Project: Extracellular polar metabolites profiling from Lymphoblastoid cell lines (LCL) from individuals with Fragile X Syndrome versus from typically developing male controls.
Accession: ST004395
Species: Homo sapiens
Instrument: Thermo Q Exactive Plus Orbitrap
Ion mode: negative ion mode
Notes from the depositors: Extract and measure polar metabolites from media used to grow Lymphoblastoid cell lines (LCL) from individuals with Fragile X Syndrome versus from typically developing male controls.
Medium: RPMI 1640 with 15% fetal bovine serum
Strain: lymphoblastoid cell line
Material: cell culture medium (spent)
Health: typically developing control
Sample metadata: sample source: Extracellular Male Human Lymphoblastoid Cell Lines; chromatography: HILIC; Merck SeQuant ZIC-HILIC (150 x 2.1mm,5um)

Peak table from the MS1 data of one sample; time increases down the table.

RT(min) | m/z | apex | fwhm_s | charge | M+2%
4.15 | 122.054 | 6.1e4 | 17 | - | -
4.15 | 176.065 | 5.9e4 | 10 | - | -
4.15 | 148.070 | 5.9e4 | 26 | - | -
4.15 | 153.066 | 5.3e4 | 12 | - | -
4.15 | 141.020 | 5.3e4 | 12 | - | -
4.15 | 83.032 | 5.1e4 | 9 | - | -
4.15 | 231.099 | 5.0e4 | 8 | - | -
4.15 | 235.073 | 5.0e4 | 9 | - | -
4.15 | 170.071 | 5.0e4 | 12 | - | -
4.15 | 121.003 | 4.8e4 | 29 | - | -
4.15 | 174.049 | 4.8e4 | 6 | - | -
4.15 | 92.013 | 4.7e4 | 6 | - | -
4.15 | 124.059 | 4.7e4 | 7 | - | -
4.20 | 290.105 | 1.0e5 | 26 | - | -
4.22 | 138.019 | 5.7e4 | 45 | - | -
4.22 | 100.998 | 5.3e4 | 7 | - | -
4.22 | 434.019 | 4.9e4 | 16 | - | -
4.25 | 181.017 | 5.3e4 | 9 | - | -
4.25 | 396.087 | 5.7e4 | 13 | 1 | -
4.27 | 157.076 | 1.0e5 | 25 | - | -
4.27 | 106.043 | 7.1e4 | 6 | - | -
4.27 | 255.114 | 7.0e4 | 46 | - | -
4.27 | 259.095 | 5.3e4 | 5 | - | -
4.27 | 134.912 | 5.1e4 | 35 | - | -
4.27 | 80.010 | 4.8e4 | 12 | - | -
4.28 | 249.063 | 3.6e5 | 13 | 1 | -
4.30 | 134.060 | 3.0e5 | 19 | - | -
4.30 | 277.018 | 2.3e5 | 9 | 1 | -
4.30 | 433.017 | 1.6e5 | 16 | - | -
4.30 | 104.016 | 1.2e5 | 16 | - | -
4.30 | 389.091 | 9.7e4 | 17 | 1 | -
4.30 | 404.165 | 6.1e4 | 51 | - | -
4.30 | 152.082 | 5.2e4 | 16 | - | -
4.30 | 244.985 | 5.1e4 | 10 | - | -
4.30 | 333.091 | 1.6e5 | 26 | - | -
4.32 | 143.915 | 6.1e4 | 35 | - | -
4.32 | 291.098 | 5.7e4 | 20 | - | -
4.34 | 106.043 | 8.2e4 | 7 | - | -
4.34 | 134.054 | 8.0e4 | 13 | - | -
4.34 | 131.070 | 6.9e4 | 20 | - | -
4.34 | 242.068 | 6.6e4 | 10 | - | -
4.34 | 151.983 | 6.4e4 | 10 | - | -
4.34 | 141.020 | 6.0e4 | 7 | - | -
4.34 | 238.073 | 5.7e4 | 4 | - | -
4.34 | 176.093 | 5.2e4 | 6 | - | -
4.34 | 145.059 | 5.2e4 | 6 | - | -
4.37 | 92.994 | 5.8e4 | 6 | - | -
4.37 | 199.081 | 5.2e4 | 14 | - | -
4.39 | 158.081 | 7.2e4 | 22 | - | -
4.39 | 112.970 | 5.4e4 | 7 | - | -
4.40 | 463.085 | 1.3e5 | 11 | 1 | -
4.42 | 195.067 | 6.5e4 | 16 | - | -
4.42 | 220.083 | 6.0e4 | 6 | - | -
4.42 | 149.071 | 5.7e4 | 6 | - | -
4.42 | 158.126 | 5.2e4 | 7 | - | -
4.42 | 103.998 | 5.2e4 | 49 | - | -
4.44 | 187.098 | 9.1e4 | 42 | - | -
4.44 | 238.084 | 7.8e4 | 14 | - | -
4.44 | 256.095 | 7.2e4 | 4 | - | -
4.44 | 195.032 | 5.9e4 | 9 | - | -
4.44 | 96.044 | 5.8e4 | 13 | - | -
4.44 | 139.014 | 5.6e4 | 9 | - | -
4.44 | 236.094 | 5.6e4 | 3 | - | -
4.44 | 73.015 | 5.5e4 | 10 | - | -
4.44 | 245.115 | 5.3e4 | 9 | - | -
4.44 | 276.100 | 5.1e4 | 4 | - | -
4.44 | 263.105 | 5.1e4 | 20 | - | -
4.46 | 135.970 | 1.4e5 | 180 | - | -
4.46 | 124.006 | 8.1e4 | 11 | - | -
4.46 | 118.037 | 6.7e4 | 6 | - | -
4.47 | 677.294 | 6.7e4 | 27 | - | -
4.49 | 217.108 | 1.8e5 | 34 | - | -
4.49 | 100.998 | 1.1e5 | 7 | - | -
4.49 | 136.998 | 9.1e4 | 32 | - | -
4.51 | 117.020 | 2.9e5 | 39 | - | -
4.51 | 88.039 | 2.8e5 | 29 | - | -
4.51 | 94.003 | 2.7e5 | 9 | - | -
4.51 | 135.066 | 2.1e5 | 20 | - | -
4.51 | 177.041 | 1.5e5 | 27 | - | -
4.51 | 224.094 | 1.5e5 | 5 | - | -
4.51 | 151.061 | 1.5e5 | 47 | - | -
4.51 | 137.046 | 1.4e5 | 11 | - | -
4.51 | 187.073 | 1.3e5 | 36 | - | -
4.51 | 725.194 | 1.2e5 | 23 | - | -
4.51 | 215.093 | 1.1e5 | 11 | - | -
4.51 | 117.045 | 1.1e5 | 43 | - | -
4.51 | 180.077 | 1.1e5 | 19 | - | -
4.51 | 197.082 | 1.1e5 | 45 | - | -
4.51 | 149.054 | 1.0e5 | 40 | - | -
4.51 | 509.146 | 8.9e4 | 86 | - | -
4.51 | 453.032 | 8.9e4 | 7 | - | -
4.51 | 119.035 | 8.8e4 | 17 | - | -
4.51 | 170.071 | 8.8e4 | 17 | - | -
4.51 | 119.043 | 8.7e4 | 36 | - | -
4.51 | 100.003 | 8.3e4 | 45 | - | -
4.51 | 123.030 | 8.1e4 | 11 | - | -
4.51 | 131.060 | 8.0e4 | 20 | - | -
4.51 | 189.041 | 7.9e4 | 14 | - | -
4.51 | 174.041 | 7.6e4 | 27 | - | -
4.51 | 141.066 | 7.5e4 | 26 | - | -
4.51 | 124.014 | 7.1e4 | 9 | - | -
4.51 | 141.020 | 6.7e4 | 11 | - | -
4.51 | 215.057 | 6.4e4 | 10 | - | -
4.51 | 239.068 | 6.4e4 | 9 | - | -
4.51 | 197.057 | 6.1e4 | 10 | - | -
4.51 | 141.029 | 6.0e4 | 13 | - | -
4.51 | 92.013 | 5.9e4 | 17 | - | -
4.51 | 186.041 | 5.8e4 | 10 | - | -
4.51 | 125.071 | 5.6e4 | 7 | - | -
4.51 | 110.071 | 5.6e4 | 7 | - | -
4.51 | 351.076 | 4.9e4 | 81 | - | -
4.51 | 186.066 | 4.8e4 | 6 | - | -
4.51 | 188.046 | 4.8e4 | 6 | - | -
4.51 | 400.054 | 4.7e4 | 21 | - | -
4.52 | 228.089 | 2.1e5 | 22 | - | -
4.52 | 229.084 | 1.6e5 | 5 | - | -
4.52 | 241.084 | 1.6e5 | 4 | - | -
4.52 | 408.106 | 1.5e5 | 25 | - | -
4.52 | 255.100 | 1.4e5 | 5 | - | -
4.52 | 243.100 | 1.4e5 | 5 | - | -
4.52 | 230.104 | 1.4e5 | 9 | - | -
4.52 | 322.077 | 1.2e5 | 25 | - | -
4.52 | 227.105 | 1.1e5 | 6 | - | -
4.52 | 257.115 | 1.0e5 | 9 | - | -
4.52 | 230.068 | 9.9e4 | 5 | - | -
4.52 | 232.084 | 9.8e4 | 23 | - | -
4.52 | 226.109 | 9.6e4 | 4 | - | -
4.52 | 266.116 | 9.3e4 | 7 | - | -
4.52 | 267.100 | 8.9e4 | 6 | - | -
4.52 | 246.099 | 8.4e4 | 4 | - | -
4.52 | 264.100 | 8.4e4 | 9 | - | -
4.52 | 268.095 | 7.1e4 | 3 | - | -
4.52 | 278.116 | 7.1e4 | 5 | - | -
4.52 | 227.068 | 6.3e4 | 14 | - | -
4.52 | 254.104 | 6.0e4 | 7 | - | -
4.52 | 281.115 | 5.6e4 | 14 | - | -
4.52 | 241.120 | 5.3e4 | 10 | - | -
4.53 | 137.071 | 3.7e5 | 27 | - | -
4.53 | 211.073 | 2.6e5 | 24 | - | -
4.53 | 89.013 | 2.2e5 | 21 | - | -
4.53 | 205.072 | 1.6e5 | 49 | - | -
4.53 | 179.057 | 1.4e5 | 14 | - | -
4.53 | 226.073 | 1.4e5 | 10 | - | -
4.53 | 244.084 | 1.3e5 | 9 | - | -
4.53 | 132.039 | 1.3e5 | 30 | - | -
4.53 | 216.052 | 1.2e5 | 10 | - | -
4.53 | 352.105 | 1.1e5 | 23 | - | -
4.53 | 131.043 | 1.1e5 | 19 | - | -
4.53 | 178.072 | 1.0e5 | 17 | - | -
4.53 | 207.088 | 1.0e5 | 11 | - | -
4.53 | 208.062 | 1.0e5 | 24 | - | -
4.53 | 189.089 | 9.9e4 | 9 | - | -
4.53 | 160.070 | 9.8e4 | 19 | - | -
4.53 | 269.115 | 9.7e4 | 9 | - | -
4.53 | 319.030 | 9.6e4 | 22 | - | -
4.53 | 217.072 | 9.0e4 | 7 | - | -
4.53 | 154.061 | 8.9e4 | 50 | - | -
4.53 | 253.120 | 8.9e4 | 9 | - | -
4.53 | 187.081 | 8.8e4 | 34 | - | -
4.53 | 217.084 | 8.5e4 | 11 | - | -
4.53 | 240.100 | 8.5e4 | 10 | - | -
4.53 | 231.099 | 7.7e4 | 7 | - | -
4.53 | 215.068 | 7.6e4 | 21 | - | -
4.53 | 296.126 | 6.8e4 | 7 | - | -
4.53 | 271.095 | 6.5e4 | 6 | - | -
4.53 | 259.095 | 6.2e4 | 6 | - | -
4.53 | 235.073 | 6.0e4 | 10 | - | -
4.53 | 294.111 | 5.9e4 | 13 | - | -
4.53 | 229.072 | 5.7e4 | 7 | - | -
4.53 | 227.118 | 5.7e4 | 24 | - | -
4.53 | 284.127 | 5.6e4 | 6 | - | -
4.53 | 82.016 | 5.4e4 | 6 | - | -
4.53 | 215.104 | 5.4e4 | 6 | - | -
4.53 | 129.045 | 5.2e4 | 7 | - | -
4.53 | 254.116 | 5.1e4 | 7 | - | -
4.53 | 229.109 | 4.8e4 | 6 | - | -
4.53 | 257.079 | 4.8e4 | 4 | - | -
4.54 | 374.087 | 6.4e4 | 33 | - | -
4.54 | 391.023 | 5.6e4 | 26 | - | -
4.54 | 240.084 | 4.8e4 | 20 | - | -
4.56 | 307.094 | 2.1e5 | 24 | - | -
4.56 | 146.081 | 1.7e5 | 20 | - | -
4.56 | 344.025 | 8.4e4 | 26 | - | -
4.56 | 747.176 | 7.4e4 | 6 | - | -
4.56 | 387.032 | 5.4e4 | 26 | - | -
4.56 | 244.099 | 4.9e4 | 10 | - | -
4.56 | 305.096 | 1.6e5 | 25 | - | -
4.56 | 422.002 | 9.4e4 | 20 | 1 | -
4.58 | 243.081 | 3.2e5 | 20 | - | -
4.58 | 82.953 | 3.1e5 | 16 | - | -
4.58 | 281.099 | 3.0e5 | 29 | - | -
4.58 | 437.214 | 1.3e5 | 17 | 1 | -
4.58 | 215.049 | 1.2e5 | 19 | - | -
4.58 | 197.075 | 8.1e4 | 19 | - | -
4.58 | 455.076 | 6.5e4 | 24 | - | -
4.58 | 242.068 | 5.8e4 | 17 | - | -
4.58 | 128.053 | 5.7e4 | 9 | - | -
4.58 | 571.216 | 4.9e4 | 17 | - | -
4.58 | 219.101 | 4.8e4 | 9 | - | -
4.59 | 390.029 | 2.0e5 | 25 | - | -
4.59 | 474.981 | 6.7e4 | 23 | - | -
4.59 | 288.109 | 5.8e4 | 14 | - | -
4.59 | 533.053 | 4.7e4 | 30 | - | -
4.61 | 117.054 | 1.7e5 | 21 | - | -
4.61 | 407.037 | 1.6e5 | 24 | - | -
4.61 | 435.063 | 1.2e5 | 13 | 1 | 45
4.61 | 123.030 | 9.8e4 | 6 | - | -
4.61 | 219.088 | 9.2e4 | 32 | - | -
4.61 | 165.040 | 8.1e4 | 31 | - | -
4.61 | 199.098 | 7.5e4 | 6 | - | -
4.61 | 578.199 | 5.0e4 | 16 | - | -
4.61 | 72.008 | 4.9e4 | 9 | - | -
4.61 | 236.094 | 4.8e4 | 10 | - | -
4.63 | 452.029 | 4.6e5 | 27 | - | -
4.63 | 310.111 | 2.6e5 | 24 | - | -
4.63 | 151.006 | 1.9e5 | 39 | - | -
4.63 | 192.066 | 1.4e5 | 46 | - | -
4.63 | 84.950 | 1.4e5 | 16 | - | -
4.63 | 220.107 | 1.1e5 | 13 | - | -
4.63 | 453.024 | 9.2e4 | 27 | 1 | -
4.63 | 76.778 | 8.1e4 | 26 | - | -
4.63 | 570.213 | 1.4e5 | 20 | - | -
4.63 | 230.132 | 7.5e4 | 24 | - | -
4.63 | 477.983 | 6.2e4 | 27 | - | -
4.65 | 265.075 | 1.9e5 | 19 | - | -
4.65 | 687.201 | 1.4e5 | 25 | 1 | -
4.65 | 323.107 | 1.3e5 | 30 | - | -
4.65 | 114.037 | 1.0e5 | 37 | - | -
4.65 | 472.983 | 8.0e4 | 23 | - | -
4.65 | 320.101 | 5.6e4 | 16 | - | -
4.65 | 82.960 | 5.4e4 | 6 | - | -
4.65 | 97.057 | 5.0e4 | 10 | - | -
4.66 | 329.094 | 9.7e4 | 36 | - | -
4.68 | 307.098 | 1.7e5 | 24 | - | -
4.68 | 476.981 | 8.5e4 | 27 | - | -
4.68 | 519.130 | 7.4e4 | 13 | - | -
4.68 | 139.014 | 6.1e4 | 27 | - | -
4.68 | 615.232 | 1.6e5 | 16 | 1 | -
4.68 | 449.033 | 9.5e4 | 27 | - | -
4.68 | 526.223 | 8.7e4 | 17 | 1 | -
4.68 | 310.120 | 5.1e4 | 21 | - | -
4.70 | 373.084 | 2.9e5 | 34 | - | -
4.70 | 478.982 | 1.3e5 | 24 | - | -
4.70 | 475.982 | 9.3e4 | 23 | - | -
4.70 | 261.106 | 8.2e4 | 33 | - | -
4.70 | 480.984 | 5.8e4 | 26 | - | -
4.70 | 158.126 | 5.7e4 | 6 | - | -
4.70 | 110.999 | 5.4e4 | 9 | - | -
4.71 | 518.127 | 2.6e5 | 13 | - | -
4.72 | 117.020 | 1.8e5 | 9 | - | -
4.72 | 176.071 | 1.5e5 | 44 | - | -
4.72 | 162.055 | 1.4e5 | 43 | - | -
4.72 | 144.102 | 5.9e4 | 16 | - | -
4.72 | 158.060 | 4.9e4 | 9 | - | -
4.73 | 686.204 | 4.6e5 | 44 | - | -
4.75 | 342.097 | 4.2e5 | 53 | 2 | -
4.75 | 233.093 | 1.3e5 | 22 | - | -
4.75 | 319.598 | 8.1e4 | 23 | - | -
4.75 | 94.040 | 7.9e4 | 24 | - | -
4.75 | 126.055 | 5.4e4 | 6 | - | -
4.75 | 785.127 | 5.1e4 | 10 | - | -
4.75 | 244.120 | 5.1e4 | 23 | - | -
4.77 | 135.044 | 1.5e5 | 19 | - | -
4.77 | 163.039 | 1.0e5 | 14 | - | -
4.77 | 192.048 | 9.1e4 | 65 | - | -
4.77 | 414.098 | 7.5e4 | 30 | - | -
4.77 | 164.057 | 6.4e4 | 14 | - | -
4.77 | 113.047 | 5.4e4 | 7 | - | -
4.78 | 247.072 | 7.8e4 | 37 | - | -
4.78 | 231.006 | 5.6e4 | 23 | - | -
4.80 | 79.029 | 8.1e4 | 23 | - | -
4.80 | 94.037 | 5.9e4 | 23 | - | -
4.80 | 123.044 | 5.0e4 | 9 | - | -
4.82 | 196.028 | 1.9e5 | 17 | - | -
4.82 | 76.003 | 1.6e5 | 26 | - | -
4.82 | 226.035 | 8.3e4 | 10 | - | -
4.82 | 167.056 | 6.9e4 | 33 | - | -
4.82 | 218.068 | 6.5e4 | 11 | - | -
4.84 | 169.061 | 2.6e5 | 17 | - | -
4.84 | 211.976 | 1.0e5 | 9 | - | -
4.84 | 102.055 | 9.7e4 | 30 | - | -
4.84 | 607.224 | 8.3e4 | 32 | - | -
4.84 | 187.081 | 5.4e4 | 17 | - | -
4.87 | 94.003 | 2.1e5 | 24 | - | -
4.87 | 117.020 | 1.9e5 | 9 | - | -
4.87 | 155.035 | 1.6e5 | 27 | - | -
4.87 | 172.051 | 9.7e4 | 24 | - | -
4.87 | 253.084 | 9.7e4 | 20 | - | -
4.87 | 115.029 | 9.0e4 | 17 | - | -
4.87 | 115.014 | 8.6e4 | 23 | - | -
4.87 | 84.027 | 7.8e4 | 23 | - | -
4.87 | 119.043 | 7.6e4 | 19 | - | -
4.87 | 146.046 | 7.6e4 | 20 | - | -
4.87 | 185.111 | 7.5e4 | 29 | - | -
4.87 | 197.057 | 7.4e4 | 7 | - | -
4.87 | 115.050 | 7.3e4 | 27 | - | -
4.87 | 217.072 | 6.7e4 | 16 | - | -
4.87 | 100.003 | 6.3e4 | 9 | - | -
4.87 | 126.018 | 5.7e4 | 10 | - | -
4.87 | 97.003 | 5.6e4 | 14 | - | -
4.87 | 442.111 | 5.5e4 | 30 | - | -
4.87 | 214.109 | 5.4e4 | 9 | - | -
4.87 | 207.088 | 5.1e4 | 9 | - | -
4.87 | 131.060 | 5.0e4 | 6 | - | -
4.87 | 234.100 | 5.0e4 | 4 | - | -
4.87 | 188.082 | 4.8e4 | 6 | - | -
4.89 | 136.890 | 1.7e5 | 17 | - | -
4.89 | 116.070 | 8.9e4 | 13 | - | -
4.89 | 279.083 | 7.9e4 | 16 | - | -
4.89 | 220.083 | 6.8e4 | 4 | - | -
4.89 | 158.126 | 5.6e4 | 10 | - | -
4.89 | 215.057 | 4.8e4 | 10 | - | -
4.92 | 263.023 | 3.3e5 | 13 | 1 | 4
4.92 | 144.029 | 2.6e5 | 19 | - | -
4.92 | 238.002 | 1.5e5 | 14 | - | -
4.92 | 316.013 | 9.3e4 | 14 | - | -
4.92 | 281.992 | 6.9e4 | 12 | - | -
4.92 | 136.998 | 6.8e4 | 13 | - | -
4.92 | 209.092 | 5.5e4 | 6 | - | -
4.94 | 100.932 | 4.1e5 | 11 | - | -
4.94 | 115.919 | 3.9e5 | 13 | - | -
4.94 | 243.062 | 1.5e5 | 14 | - | -
4.94 | 385.070 | 1.3e5 | 12 | 1 | 42
4.94 | 137.046 | 1.1e5 | 29 | - | -
4.94 | 104.024 | 1.1e5 | 23 | - | -
4.94 | 239.997 | 7.8e4 | 10 | - | -
4.94 | 326.124 | 7.5e4 | 16 | - | -
4.94 | 204.063 | 7.3e4 | 10 | - | -
4.94 | 72.008 | 7.0e4 | 11 | - | -
4.94 | 122.054 | 6.5e4 | 11 | - | -
4.94 | 109.076 | 6.4e4 | 26 | - | -
4.94 | 196.903 | 6.2e4 | 10 | - | -
4.94 | 408.141 | 5.5e4 | 10 | 1 | -
4.94 | 180.066 | 4.9e4 | 11 | - | -
4.94 | 140.071 | 4.8e4 | 7 | - | -
4.94 | 101.932 | 4.8e4 | 6 | - | -
4.94 | 306.058 | 2.7e5 | 13 | - | -
4.94 | 410.157 | 6.4e4 | 9 | - | -
4.96 | 245.078 | 3.0e5 | 13 | 1 | -
4.96 | 308.074 | 1.7e5 | 11 | - | -
4.96 | 220.007 | 1.0e5 | 17 | - | -
4.96 | 263.997 | 8.9e4 | 7 | - | -
4.96 | 100.984 | 8.5e4 | 41 | - | -
4.96 | 135.894 | 6.7e4 | 16 | - | -
4.96 | 338.037 | 6.6e4 | 9 | - | -
4.96 | 238.127 | 6.6e4 | 27 | - | -
4.96 | 143.053 | 6.4e4 | 9 | - | -
4.96 | 217.091 | 6.3e4 | 20 | - | -
4.96 | 92.994 | 6.1e4 | 9 | - | -
4.96 | 165.068 | 5.6e4 | 7 | - | -
4.96 | 116.049 | 4.9e4 | 10 | - | -
4.97 | 379.097 | 1.2e5 | 20 | 1 | -
4.99 | 195.905 | 2.3e5 | 20 | - | -
4.99 | 150.022 | 1.7e5 | 14 | - | -
4.99 | 114.933 | 1.6e5 | 23 | - | -
4.99 | 249.049 | 1.5e5 | 14 | - | -
4.99 | 351.133 | 1.1e5 | 12 | - | -
4.99 | 118.926 | 9.7e4 | 23 | - | -
4.99 | 130.050 | 8.7e4 | 34 | - | -
4.99 | 249.948 | 8.2e4 | 16 | - | -
4.99 | 166.077 | 7.2e4 | 7 | - | -
4.99 | 110.999 | 7.1e4 | 16 | - | -
4.99 | 170.996 | 6.3e4 | 20 | - | -
4.99 | 237.871 | 6.3e4 | 19 | - | -
4.99 | 239.871 | 4.9e4 | 17 | - | -
5.01 | 272.883 | 1.5e5 | 21 | - | -
5.01 | 126.030 | 9.1e4 | 27 | - | -
5.01 | 212.057 | 8.9e4 | 17 | - | -
5.01 | 197.082 | 8.5e4 | 20 | - | -
5.01 | 197.057 | 6.5e4 | 6 | - | -
5.01 | 106.048 | 6.3e4 | 7 | - | -
5.01 | 242.068 | 5.8e4 | 4 | - | -
5.01 | 120.032 | 5.2e4 | 9 | - | -
5.01 | 214.109 | 5.0e4 | 7 | - | -
5.01 | 202.108 | 5.0e4 | 10 | - | -
5.03 | 117.927 | 4.5e5 | 24 | - | -
5.03 | 89.049 | 1.8e5 | 6 | - | -
5.03 | 117.019 | 1.8e5 | 9 | - | -
5.03 | 89.013 | 1.8e5 | 7 | - | -
5.03 | 165.077 | 1.5e5 | 10 | - | -
5.03 | 187.073 | 9.2e4 | 7 | - | -
5.03 | 240.870 | 9.1e4 | 21 | - | -
5.03 | 192.911 | 8.5e4 | 16 | - | -
5.03 | 115.014 | 7.2e4 | 6 | - | -
5.03 | 121.059 | 7.0e4 | 9 | - | -
5.03 | 84.019 | 6.8e4 | 6 | - | -
5.03 | 141.066 | 6.4e4 | 14 | - | -
5.03 | 234.872 | 6.4e4 | 20 | - | -
5.03 | 172.097 | 5.0e4 | 6 | - | -
5.03 | 160.892 | 4.9e4 | 21 | - | -
5.06 | 169.097 | 1.0e5 | 29 | - | -
5.06 | 270.975 | 1.0e5 | 11 | - | -
5.06 | 256.028 | 8.1e4 | 11 | - | -
5.06 | 218.068 | 8.1e4 | 7 | - | -
5.06 | 143.914 | 7.8e4 | 30 | - | -
5.06 | 240.100 | 7.2e4 | 9 | - | -
5.06 | 226.109 | 7.1e4 | 7 | - | -
5.06 | 105.988 | 6.8e4 | 20 | - | -
5.06 | 296.126 | 6.1e4 | 6 | - | -
5.06 | 207.088 | 5.9e4 | 6 | - | -
